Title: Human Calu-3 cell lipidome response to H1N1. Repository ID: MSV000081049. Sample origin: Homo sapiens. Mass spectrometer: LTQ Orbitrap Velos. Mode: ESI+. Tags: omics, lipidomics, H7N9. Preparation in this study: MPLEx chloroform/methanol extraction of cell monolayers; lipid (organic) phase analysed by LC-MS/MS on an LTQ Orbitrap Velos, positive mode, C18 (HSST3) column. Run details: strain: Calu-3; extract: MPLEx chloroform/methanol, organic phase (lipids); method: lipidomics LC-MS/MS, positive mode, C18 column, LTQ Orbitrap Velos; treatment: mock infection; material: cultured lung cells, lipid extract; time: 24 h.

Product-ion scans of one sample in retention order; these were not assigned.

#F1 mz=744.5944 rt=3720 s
183.982 100
603.612 15
684.588 14
504.384 8
685.615 6
406.359 3
726.551 3
683.748 3
725.753 2

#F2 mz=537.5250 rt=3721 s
535.660 100
343.320 75
519.807 69
253.164 62
127.150 51
439.469 45
295.753 45
281.347 34
533.227 33
297.351 32
146.034 24
425.110 22
288.063 12

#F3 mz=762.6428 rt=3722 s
184.055 100
639.696 20
638.925 11
184.993 10
617.181 10
469.213 7
718.880 4
577.610 3
617.835 3
507.220 3
494.454 3
468.339 3
464.320 3
720.572 3
426.510 3
740.209 2
525.605 2
341.196 2

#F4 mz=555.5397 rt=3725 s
555.536 100
537.493 54
473.514 20
405.474 14
497.343 13
491.406 11
357.413 9
345.423 8
200.010 7
415.663 6
262.899 4

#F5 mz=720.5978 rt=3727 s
184.045 100
677.569 98
401.259 73
345.154 34
381.307 34
327.276 29
699.460 22
711.894 19
664.027 16
429.287 16
610.562 14
718.380 13
222.210 13
591.692 13
584.733 12
373.325 12
341.251 11
562.656 11
621.638 11
409.244 10
659.835 9
439.440 9

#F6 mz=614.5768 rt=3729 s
264.200 100
297.256 61
372.340 27
315.295 26
298.249 26
282.306 22
596.464 13
374.366 13
281.300 13
597.628 13
522.704 10
540.619 9
368.309 9
229.292 9
579.596 8
247.104 8
278.163 7
332.274 6
301.270 6
556.594 6
316.253 5
140.991 5

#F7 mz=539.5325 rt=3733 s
282.269 100
283.268 67
281.298 55
264.245 45
155.103 26
141.055 24
227.287 23
263.324 23
142.162 18
169.206 16
297.297 16
128.159 15
183.128 15
239.214 14
170.206 13
240.259 13
156.178 13
99.108 12
265.316 10
127.127 9
151.199 7
180.193 7

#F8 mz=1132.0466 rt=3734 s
1082.220 100
521.400 59
1113.237 58
499.454 50
1073.590 37
1096.359 36
1032.234 34
601.074 14

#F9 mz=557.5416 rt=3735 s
540.068 100
499.353 25
285.096 23
283.243 15
497.250 14
483.576 8
353.196 8
224.242 7
398.196 4
289.176 4

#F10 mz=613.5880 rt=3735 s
613.580 100
356.174 42
358.086 36
239.285 36
357.249 24
231.193 22
282.127 22
201.213 18
232.129 15
577.695 13
501.856 12
269.290 12
333.187 9
593.759 8
297.685 6
596.211 6
263.760 4
141.093 4

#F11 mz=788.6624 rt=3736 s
184.035 100
732.264 16
733.331 14
463.278 7
731.440 5
665.673 4
464.175 3
343.321 3
496.530 3
729.430 2
185.168 2

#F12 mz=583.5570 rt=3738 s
565.491 100
314.220 21
315.309 13
313.242 12
241.182 5
258.134 5
259.253 4
283.232 4
340.335 4
377.171 3
255.231 3
566.525 3
527.206 2
574.039 2

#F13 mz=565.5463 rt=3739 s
308.383 100
307.315 80
309.355 68
290.307 55
149.121 24
289.212 22
207.156 16
137.085 16
297.361 15
238.214 14
298.305 13
163.174 12
193.219 11
164.174 11
180.205 10
152.161 10
258.301 9
151.156 9
165.126 9
192.234 9
219.106 8
233.224 8

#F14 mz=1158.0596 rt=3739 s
499.395 100
1139.767 76
996.943 60
1097.684 50
551.491 48
464.278 42
853.709 41
858.534 30
555.381 29
750.220 27
1021.893 26
422.521 26
730.511 25
620.341 22
921.499 21
509.225 21
1117.700 20
522.547 18
792.664 17
838.913 14
348.398 13
801.027 13

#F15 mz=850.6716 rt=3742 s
184.018 100
791.635 69
727.611 21
832.776 13
790.777 13
709.692 11
582.547 10
667.937 9
528.555 8
752.809 7
819.896 6
688.947 4
665.555 4
644.475 3
591.713 2
511.662 2
570.622 2

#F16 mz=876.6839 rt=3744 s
183.955 100
858.724 24
817.738 13
693.580 11
735.752 6
684.634 5
859.689 4
592.580 3
816.463 3
508.322 2

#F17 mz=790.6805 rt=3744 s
184.129 100
666.638 39
350.353 30
734.488 23
352.405 22
322.307 16
452.218 16
534.541 15
759.388 14
730.388 12
772.765 9
186.853 9
733.475 8
692.774 5
369.385 5
427.398 4
347.992 3

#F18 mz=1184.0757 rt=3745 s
1167.062 100
1166.366 90
1124.416 66
730.693 45
762.972 42
778.753 34
494.126 32
605.402 30
426.268 30
1143.346 27
1058.932 27
1004.390 21
1070.161 21
932.511 19
323.123 19
1127.752 19
709.578 18
735.718 18
549.542 17
787.527 17
841.270 17
1042.039 16

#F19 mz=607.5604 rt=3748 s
589.615 100
339.298 40
266.233 37
265.251 29
267.274 20
533.638 17
551.434 16
342.272 15
268.240 14
515.715 10
248.297 9
343.389 8
294.343 7
322.336 7
269.297 6
323.371 6
341.413 6
321.232 5
249.206 5
283.299 4
135.129 4
325.326 3

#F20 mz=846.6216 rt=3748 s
787.622 100
723.608 30
643.661 17
828.753 11
788.695 9
666.725 8
184.069 8
594.186 5
790.659 5
837.584 5
508.347 5
661.580 4
524.279 3
710.376 3
662.666 3
604.413 3
526.063 3
802.399 3
372.218 3
399.280 2
580.254 2

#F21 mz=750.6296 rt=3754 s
183.971 100
184.995 18
185.979 6
707.551 3
364.219 2
626.614 2
732.613 2

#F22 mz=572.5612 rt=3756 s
554.044 100
432.195 65
228.269 60
540.302 54
482.441 48
431.206 46
512.201 45
264.258 44
486.376 42
514.378 42
270.319 35
188.006 21
333.669 13

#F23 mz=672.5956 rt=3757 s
339.290 100
368.321 54
571.028 46
446.998 44
544.373 43
390.324 42
287.317 41
592.640 40
406.167 40
593.526 38
267.900 35

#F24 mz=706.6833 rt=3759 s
184.073 100
580.359 2

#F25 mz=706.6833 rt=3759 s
184.105 100
580.442 88
581.537 55
579.486 46
630.711 40
648.680 27
688.956 27
689.830 23
454.391 20
565.613 16
561.592 15
671.446 13
647.607 11
601.579 10
409.441 9
451.355 9
316.239 9
545.552 8
381.220 7
645.000 7
583.672 7
450.404 7

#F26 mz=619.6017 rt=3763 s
619.602 100
281.234 22
379.439 12
155.154 7
527.541 6
601.632 6
309.274 6
265.217 5
225.211 5
263.223 5
363.271 5
169.045 3
141.134 3
183.227 3
349.344 3
377.353 3
291.350 2
197.198 2
307.320 2
305.159 2
583.508 2
293.290 2

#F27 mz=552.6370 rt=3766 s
496.364 100
497.360 10
495.361 6
441.300 2
534.272 2

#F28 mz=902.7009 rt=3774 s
183.969 100
761.772 72
842.552 27
843.616 23
592.517 9
885.014 9
885.746 8
520.484 8
493.407 7
492.425 7
883.959 7
646.343 5
636.396 5
859.704 5
591.570 5
465.417 4
856.956 4
815.540 4
600.720 4
589.500 4
858.914 4
731.646 4

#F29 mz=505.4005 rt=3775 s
487.689 100
488.790 47
350.930 43
395.358 25
446.216 22
253.020 20
220.934 18
295.148 18
485.069 13
304.249 10
417.128 9

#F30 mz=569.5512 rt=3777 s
289.931 100
224.076 90
327.133 74
271.899 60
551.518 56
133.051 48
524.336 45
526.072 32
228.780 32
483.240 25
502.425 23
513.138 20
407.015 17

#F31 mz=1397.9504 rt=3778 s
1380.269 100
1367.289 38
823.374 36
1379.201 36
1267.893 34
565.214 32
634.259 28
871.928 27
824.664 26
1336.635 26
1047.938 26
822.277 24
1353.705 23
835.584 23
798.538 22
972.531 21
1032.418 20
1197.998 20
366.442 20
1275.390 19
1339.335 19
1234.094 19

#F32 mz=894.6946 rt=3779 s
612.324 100
876.772 98
836.400 78
771.714 77
839.571 76
525.373 65
660.449 63
528.131 61
858.098 57
570.325 53
493.405 52
184.167 48
502.352 42
572.457 41
887.150 40
851.450 39
713.242 39
611.172 38
608.547 36
867.238 32
468.163 31
670.695 29

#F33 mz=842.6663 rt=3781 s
183.999 100
185.009 13
825.894 8
784.621 3
587.514 3
489.542 2

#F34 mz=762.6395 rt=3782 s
184.000 100
639.562 19
565.384 9
665.737 8
185.047 8
688.314 7
617.775 6
718.817 6
186.040 6
621.859 6
744.659 6
616.729 5
652.814 5
746.563 5
293.308 5
387.173 4
506.527 3
371.330 3
720.246 3
197.119 2

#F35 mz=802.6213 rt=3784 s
661.676 100
184.038 69
185.062 16
186.050 6
784.674 4

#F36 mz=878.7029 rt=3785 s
183.989 100
819.633 76
737.724 25
695.669 23
860.833 13
820.623 10
185.050 8
694.482 8
716.657 7
835.741 6
861.661 5
860.173 3
696.557 3
846.619 3
738.405 3
580.295 3
796.610 3
572.344 3
371.263 2
671.848 2
595.489 2
851.153 2

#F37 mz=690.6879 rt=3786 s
351.355 100
672.576 87
407.360 75
352.370 55
389.423 46
265.280 42
350.382 39
615.672 35
183.971 32
322.359 26
390.368 24
634.879 19
266.231 19
551.547 18
579.666 18
267.289 18
592.637 17
610.797 16
552.371 15
370.448 15
504.411 14
210.091 14

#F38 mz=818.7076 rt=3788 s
184.073 100
185.077 27
186.078 15
125.000 3

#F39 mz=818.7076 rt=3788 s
184.013 100
185.004 30
759.620 25
800.830 21
633.667 16
186.026 15
775.467 5
720.637 3
187.099 3

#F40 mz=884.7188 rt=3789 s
183.957 100
842.601 73
488.263 73
841.657 56
603.571 55
743.630 52
824.847 50
490.369 49
686.736 37
826.907 36
854.686 34
825.723 34
733.469 31
669.482 31
546.278 31
762.393 25
869.351 24
798.431 23
461.117 21
585.605 21
806.624 21
592.709 20

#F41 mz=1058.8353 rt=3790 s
1041.175 100
1022.659 69
999.540 45
926.073 39
526.286 39
748.089 34
428.343 34
651.410 33
1044.466 27
892.443 25
608.404 25
390.056 23
371.254 22
623.752 22
749.554 21
743.707 21
667.177 20
998.871 19
264.176 18
448.740 18
498.360 17
627.785 17

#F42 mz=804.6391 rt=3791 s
663.726 100
184.018 26
680.635 19
619.696 11
662.774 10
185.015 7
661.833 5
761.631 4
745.484 3
186.057 3
786.748 3
681.571 3
706.539 2
664.501 2

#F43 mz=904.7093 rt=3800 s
721.747 100
184.058 62
845.815 49
886.479 48
185.094 27
884.691 26
703.360 19
719.722 16
887.754 15
801.608 14
493.662 14
827.701 13
667.784 12
576.241 12
443.191 11
647.448 11
662.958 11
521.512 11
464.502 9
632.776 9
845.091 9
824.516 9

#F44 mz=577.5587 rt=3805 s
454.406 100
265.229 41
321.280 23
573.235 22
503.370 19
164.101 17
177.169 16
325.077 15
209.098 15
202.170 13
405.302 13
139.121 12
239.197 12
136.006 12
475.445 11
163.111 10
185.186 10
137.127 10
122.045 9
560.561 9
233.981 9
204.979 8

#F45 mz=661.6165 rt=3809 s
265.202 100
323.309 35
321.336 28
587.585 24
247.198 18
237.210 16
305.325 15
149.077 7
293.302 7
381.420 6
303.323 6
151.177 6
605.677 5
379.407 5
165.118 5

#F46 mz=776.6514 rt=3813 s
184.037 100
185.116 16
538.597 6
535.562 4
186.081 4
579.532 4
652.841 2

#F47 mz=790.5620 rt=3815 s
184.096 100
666.657 38
605.800 27
747.482 18
322.308 11
185.073 9
667.525 9
731.464 8
761.332 8
186.173 8
665.791 6
748.150 5

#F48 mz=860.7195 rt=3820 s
817.624 100
851.424 81
801.651 45
830.757 43
842.812 43
184.073 36
800.577 34
474.513 27
716.506 26
604.550 23
640.776 22
497.363 18
741.787 17
412.267 17
719.982 15
815.904 15
588.576 13
677.605 12
584.467 11
658.719 11
668.625 11
675.639 9

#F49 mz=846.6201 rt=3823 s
828.823 100
748.710 97
591.947 62
184.086 55
837.820 52
713.045 44
592.568 43
399.291 41
787.674 39
524.275 39
506.506 37
819.355 26
401.251 25
631.924 22
635.392 21
803.767 21
573.780 19
788.807 19
594.591 18
722.600 17
564.287 16
612.627 15

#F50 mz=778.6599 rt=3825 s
184.073 100
185.077 24
654.615 13
186.078 10
146.982 3
125.000 3

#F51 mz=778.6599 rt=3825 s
654.631 100
184.007 52
185.000 17
186.052 6
655.233 3
735.649 2

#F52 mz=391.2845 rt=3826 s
294.308 100
299.263 22
293.307 19
205.105 10
131.012 8
373.985 8
317.357 8
295.041 7
361.367 5
337.286 4
160.079 4
135.101 3
195.150 3
119.022 3
146.998 2

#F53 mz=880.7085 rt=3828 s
183.985 100
821.653 56
739.744 38
185.018 21
697.661 17
862.743 9
186.093 9
820.784 7
837.877 6
594.545 5
695.683 5
852.153 5
803.692 5
696.800 4
738.912 4
675.767 3
262.027 3
871.293 3
643.398 3
783.902 2
851.238 2

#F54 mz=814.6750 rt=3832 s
184.071 100
474.326 12
579.376 10
395.085 8
805.301 8
785.142 8
755.622 8
503.352 4
564.384 3

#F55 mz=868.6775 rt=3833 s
184.039 100
850.880 20
849.980 13
759.016 12
809.575 12
840.109 11
685.730 11
745.329 10
860.364 10
503.480 9
825.039 9
832.975 9
771.025 8
848.171 7
741.106 7
585.381 7
749.776 6
714.020 5
528.224 5
550.566 5
492.354 4
604.689 4

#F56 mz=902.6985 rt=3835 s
843.644 100
183.979 97
842.672 24
719.646 10
520.512 7
884.911 6
592.588 6
492.440 4
859.670 3
761.800 3
552.453 3
464.570 3
711.497 2
872.941 2

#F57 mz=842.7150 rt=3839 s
184.003 100
833.127 72
783.704 26
632.709 21
526.404 17
812.446 16
656.777 12
533.796 12
395.321 11
787.601 9
185.007 9
492.183 8
833.983 8
718.683 7
554.047 7
614.915 6
696.622 6
800.055 6
503.110 5
417.112 5
493.547 5
580.416 4

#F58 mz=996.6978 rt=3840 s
979.127 100
978.166 93
745.647 84
935.832 79
974.560 55
936.967 54
602.735 47
725.557 46
896.828 40
439.460 40
950.998 34
520.430 31
413.291 30
787.818 29
416.210 24
852.957 23
897.850 19
656.642 19
799.711 18
741.403 18
934.141 15
940.637 12

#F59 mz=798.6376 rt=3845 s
739.673 100
184.093 64
738.610 19
614.639 8
615.848 7
710.805 5
781.116 4
185.176 4
672.793 3

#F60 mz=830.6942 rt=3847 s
184.005 100
185.015 23
689.661 23
186.000 10
688.692 2

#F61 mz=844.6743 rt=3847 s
183.991 100
376.420 32
659.682 17
816.087 13
785.800 8
606.674 8
503.331 8
502.574 7
574.461 7
185.095 7
826.126 6
842.119 6
690.815 6
593.227 6
609.313 5
588.616 4
827.933 4
533.392 4
720.801 4
826.819 4
746.517 3
831.341 3

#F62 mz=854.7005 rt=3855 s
184.018 100
795.683 25
845.330 16
647.764 7
685.140 6
671.596 6
837.651 5
713.714 5
824.587 5
714.811 5
567.542 5
759.016 4
508.359 4
828.900 3
763.313 3
642.116 3
409.407 3
819.440 3
556.417 3
712.802 3
618.759 2
536.426 2

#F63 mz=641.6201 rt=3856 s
431.008 100
333.368 77
623.484 45
315.262 40
612.343 38
291.197 37
331.313 35
215.154 33
283.323 32
384.247 20
175.171 14
252.936 12
381.949 7
